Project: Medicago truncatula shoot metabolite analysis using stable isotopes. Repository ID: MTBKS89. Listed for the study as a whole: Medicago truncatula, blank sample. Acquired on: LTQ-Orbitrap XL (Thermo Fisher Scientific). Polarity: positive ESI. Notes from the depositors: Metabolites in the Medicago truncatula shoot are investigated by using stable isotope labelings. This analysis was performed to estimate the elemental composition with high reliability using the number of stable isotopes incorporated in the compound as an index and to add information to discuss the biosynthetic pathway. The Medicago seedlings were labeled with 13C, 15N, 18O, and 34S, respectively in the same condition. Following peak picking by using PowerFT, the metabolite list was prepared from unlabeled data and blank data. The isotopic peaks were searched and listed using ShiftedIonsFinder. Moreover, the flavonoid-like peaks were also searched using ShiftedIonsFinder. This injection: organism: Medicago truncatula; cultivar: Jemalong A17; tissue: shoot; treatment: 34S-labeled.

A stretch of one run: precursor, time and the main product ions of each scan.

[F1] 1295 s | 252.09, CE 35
86.00 59,
103.99 602,
105.08 19,
116.07 10,
131.02 27,
134.04 195,
149.08 25,
192.17 50,
234.02 1000,
235.11 109

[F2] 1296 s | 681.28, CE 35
255.24 12,
259.14 29,
301.18 99,
313.27 12,
315.30 19,
319.20 148,
337.18 158,
345.05 18,
347.23 49,
474.34 14,
492.31 18,
524.21 105,
542.31 14,
613.32 16,
630.50 10,
631.11 88,
644.74 67,
645.37 335,
649.23 125,
663.25 1000,
663.99 11

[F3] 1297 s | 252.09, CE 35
85.95 20,
87.98 28,
104.06 182,
116.04 34,
134.01 695,
192.12 14,
206.07 28,
234.08 1000

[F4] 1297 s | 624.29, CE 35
191.21 319,
209.09 472,
226.67 39,
227.27 50,
230.92 64,
271.17 117,
272.19 47,
301.23 30,
323.14 40,
327.20 110,
341.17 101,
345.04 348,
353.21 62,
363.03 91,
380.96 90,
387.28 32,
395.01 50,
416.11 28,
421.23 282,
439.08 829,
448.19 45,
456.33 119,
457.06 1000,
462.40 34,
474.38 76,
475.12 255,
477.39 32,
562.44 40,
571.17 149,
580.17 127,
588.51 91,
589.15 188,
591.28 30,
592.46 33,
605.50 72,
606.32 398

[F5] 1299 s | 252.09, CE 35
88.03 44,
103.98 53,
116.06 53,
134.03 959,
135.10 35,
206.13 34,
234.08 1000,
235.20 116

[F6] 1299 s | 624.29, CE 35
191.19 278,
209.21 459,
213.17 39,
227.08 122,
231.03 37,
241.00 44,
271.27 43,
272.10 41,
322.96 50,
327.09 143,
341.13 73,
345.18 278,
353.35 98,
363.08 78,
380.96 99,
395.31 51,
403.29 61,
421.20 218,
439.01 673,
447.38 54,
456.32 214,
457.05 1000,
474.99 238,
477.33 36,
535.56 40,
562.37 63,
571.13 125,
577.92 42,
580.03 186,
581.04 39,
588.30 44,
589.04 225,
592.41 67,
605.26 91,
606.23 464,
614.69 50

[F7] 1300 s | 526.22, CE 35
345.19 17,
353.21 20,
466.27 13,
494.17 1000,
498.34 24,
508.44 11

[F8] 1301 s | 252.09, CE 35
87.93 44,
104.04 16,
116.00 56,
134.03 1000,
135.12 35,
206.02 42,
234.10 918,
235.11 124

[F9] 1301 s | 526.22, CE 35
345.23 15,
353.20 15,
466.28 13,
494.20 1000,
498.20 20,
508.16 12

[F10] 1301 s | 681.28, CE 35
255.21 38,
256.23 20,
259.11 69,
273.22 10,
283.27 21,
301.21 278,
313.31 32,
319.20 420,
337.17 431,
344.68 19,
345.31 24,
347.24 11,
474.31 10,
492.21 16,
524.15 85,
613.15 13,
621.25 18,
630.68 35,
631.29 177,
637.36 15,
645.19 1000,
648.70 29,
649.35 108,
662.54 92,
663.20 763,
664.15 15

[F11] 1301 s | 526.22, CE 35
345.18 16,
353.27 18,
466.28 10,
494.25 1000,
495.21 562,
498.25 25,
499.29 14,
508.28 21,
509.22 15

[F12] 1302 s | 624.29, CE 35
191.20 123,
209.17 308,
227.21 63,
271.28 72,
272.12 40,
301.29 41,
326.92 109,
338.39 42,
341.19 61,
345.21 258,
376.14 52,
381.16 121,
421.18 239,
430.11 50,
439.00 629,
440.08 49,
446.79 42,
448.07 53,
456.91 726,
457.57 44,
474.75 203,
477.63 42,
478.36 57,
498.85 94,
535.04 47,
545.97 60,
550.31 57,
558.30 65,
562.16 49,
568.19 53,
580.22 463,
588.14 113,
589.09 232,
592.07 112,
606.26 1000,
614.90 67
